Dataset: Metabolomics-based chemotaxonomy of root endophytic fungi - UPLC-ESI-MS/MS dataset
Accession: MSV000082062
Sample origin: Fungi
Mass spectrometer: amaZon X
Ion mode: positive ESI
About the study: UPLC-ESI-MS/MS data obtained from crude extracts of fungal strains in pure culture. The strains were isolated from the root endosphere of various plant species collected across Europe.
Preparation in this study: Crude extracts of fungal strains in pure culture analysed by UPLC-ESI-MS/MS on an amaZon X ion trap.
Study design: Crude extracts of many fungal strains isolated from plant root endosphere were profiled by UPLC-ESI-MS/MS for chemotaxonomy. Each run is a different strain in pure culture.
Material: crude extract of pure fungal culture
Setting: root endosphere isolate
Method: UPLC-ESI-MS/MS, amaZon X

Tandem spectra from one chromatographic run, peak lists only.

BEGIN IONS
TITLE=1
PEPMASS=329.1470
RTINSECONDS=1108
311.153 58
297.102 143
294.929 32
232.041 158
231.092 759
230.064 117
229.121 37
217.816 40
200.079 31
199.926 43
199.042 999
191.068 134
132.079 39
131.105 123
END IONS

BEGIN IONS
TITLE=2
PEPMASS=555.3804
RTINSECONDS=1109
553.761 346
552.658 241
539.279 147
527.111 159
525.706 167
522.810 188
511.169 216
510.793 191
508.659 242
506.494 155
498.102 282
495.104 227
492.802 359
491.134 189
474.906 155
455.885 358
455.207 999
362.858 392
361.894 177
342.949 168
333.113 191
250.200 162
END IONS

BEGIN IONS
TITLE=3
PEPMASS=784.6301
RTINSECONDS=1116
765.555 559
765.202 338
753.940 604
743.678 837
739.017 568
734.397 570
731.473 342
723.963 341
722.264 523
716.398 379
715.852 346
709.404 499
699.244 337
685.585 335
684.559 485
629.337 603
600.388 521
593.892 999
527.384 609
501.402 584
500.272 365
436.115 394
END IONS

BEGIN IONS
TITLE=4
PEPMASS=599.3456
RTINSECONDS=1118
596.835 808
596.302 667
590.027 869
584.853 625
580.714 526
563.399 536
560.803 942
559.383 525
557.174 548
555.370 831
555.113 901
553.090 959
551.999 569
539.466 722
539.213 999
527.459 578
525.110 509
522.963 525
502.549 807
500.928 578
493.138 524
379.150 710
END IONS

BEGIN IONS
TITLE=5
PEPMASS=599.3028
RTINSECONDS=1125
599.303 999
583.433 155
581.618 168
570.711 124
560.678 134
558.639 162
556.573 236
556.263 203
555.226 171
551.825 250
548.709 136
547.522 131
543.640 161
538.180 225
537.903 152
537.619 152
503.522 170
501.245 143
500.241 144
490.054 161
472.303 138
379.329 224
END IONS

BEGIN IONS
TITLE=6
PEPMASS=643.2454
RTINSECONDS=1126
641.267 206
631.585 207
626.585 999
624.043 185
623.158 284
606.897 166
599.142 472
598.298 277
596.461 156
595.814 252
586.272 153
584.008 359
583.425 185
581.401 218
579.375 195
560.305 198
542.685 244
541.338 168
516.179 266
504.959 188
449.053 177
272.992 184
END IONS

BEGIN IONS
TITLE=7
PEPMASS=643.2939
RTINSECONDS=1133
633.251 711
628.635 496
625.744 757
625.346 948
624.493 846
619.026 484
600.183 653
599.277 664
598.614 980
597.937 999
596.252 548
595.686 596
581.245 847
579.428 499
573.241 519
562.022 696
553.076 678
552.647 520
544.273 845
540.273 542
511.709 545
437.961 518
END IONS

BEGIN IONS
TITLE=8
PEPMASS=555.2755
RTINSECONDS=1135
552.768 856
537.220 903
536.224 633
533.651 734
531.427 793
525.116 419
520.239 624
512.092 428
509.893 424
502.727 452
498.352 434
497.391 414
496.119 445
493.056 504
491.772 480
486.224 395
479.700 486
478.992 479
455.189 693
362.867 999
361.853 676
329.156 868
END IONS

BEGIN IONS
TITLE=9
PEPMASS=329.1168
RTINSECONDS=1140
313.090 45
311.170 37
305.022 32
301.131 50
299.050 46
297.190 105
295.015 32
288.303 35
280.773 34
269.011 59
248.020 50
232.113 100
231.028 739
230.004 115
229.002 63
213.043 104
199.997 150
199.039 999
191.053 123
137.053 45
132.099 60
131.104 137
END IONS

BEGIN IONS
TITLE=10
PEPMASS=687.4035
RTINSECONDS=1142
684.377 386
668.969 435
668.358 867
667.894 999
661.397 316
659.925 524
646.447 504
643.233 479
640.834 461
627.674 588
626.522 300
618.277 335
618.126 422
598.274 414
586.366 436
581.272 343
538.272 492
441.961 555
429.803 351
408.022 425
381.224 380
361.849 617
END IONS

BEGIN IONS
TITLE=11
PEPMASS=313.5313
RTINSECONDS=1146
295.209 431
291.741 149
277.249 293
275.022 163
267.928 101
258.241 151
258.092 238
257.217 999
239.133 204
238.178 141
221.053 179
216.991 194
172.959 273
159.155 216
153.110 112
149.115 311
145.116 193
136.938 210
117.114 115
113.147 315
110.053 245
109.105 724
END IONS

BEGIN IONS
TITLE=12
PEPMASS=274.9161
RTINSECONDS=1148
257.106 707
255.155 327
252.772 79
247.189 202
238.990 82
231.116 53
222.146 49
220.959 54
219.240 76
217.085 173
215.116 213
203.087 375
200.991 57
190.114 44
189.164 102
177.081 999
175.049 171
172.959 65
169.056 64
160.834 76
151.178 100
149.145 145
END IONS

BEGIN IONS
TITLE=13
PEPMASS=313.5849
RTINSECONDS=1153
285.991 233
285.245 256
269.304 348
266.955 277
258.147 327
257.240 913
242.178 233
239.014 241
227.084 270
219.147 149
170.084 191
152.053 241
145.040 999
143.084 152
139.023 201
137.049 254
131.149 246
113.899 120
112.993 141
111.084 128
104.013 119
103.087 496
END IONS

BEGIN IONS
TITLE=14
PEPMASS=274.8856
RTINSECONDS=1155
257.138 389
255.132 87
252.800 118
247.255 84
237.084 59
233.959 75
231.866 68
231.165 125
229.083 46
221.079 121
218.053 61
215.068 93
203.063 146
189.052 195
177.998 138
177.102 999
175.001 88
173.075 135
158.896 48
137.022 91
134.990 59
113.061 55
END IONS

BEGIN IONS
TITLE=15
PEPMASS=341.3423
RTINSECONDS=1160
321.055 360
306.178 479
299.272 528
295.772 270
285.310 865
285.053 246
272.269 269
267.241 211
259.209 489
255.182 195
254.990 206
247.277 219
247.084 205
237.116 255
178.146 211
139.115 275
137.109 673
134.147 203
123.129 764
111.117 391
109.115 999
103.139 494
END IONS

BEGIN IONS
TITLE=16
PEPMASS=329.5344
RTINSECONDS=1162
313.333 134
313.213 768
311.358 70
311.085 192
295.147 113
289.867 219
284.833 84
284.238 59
283.345 582
237.208 60
232.989 143
231.126 805
212.989 98
199.990 212
199.107 405
198.930 667
191.014 999
159.991 216
149.178 373
130.959 205
111.866 175
111.147 290
END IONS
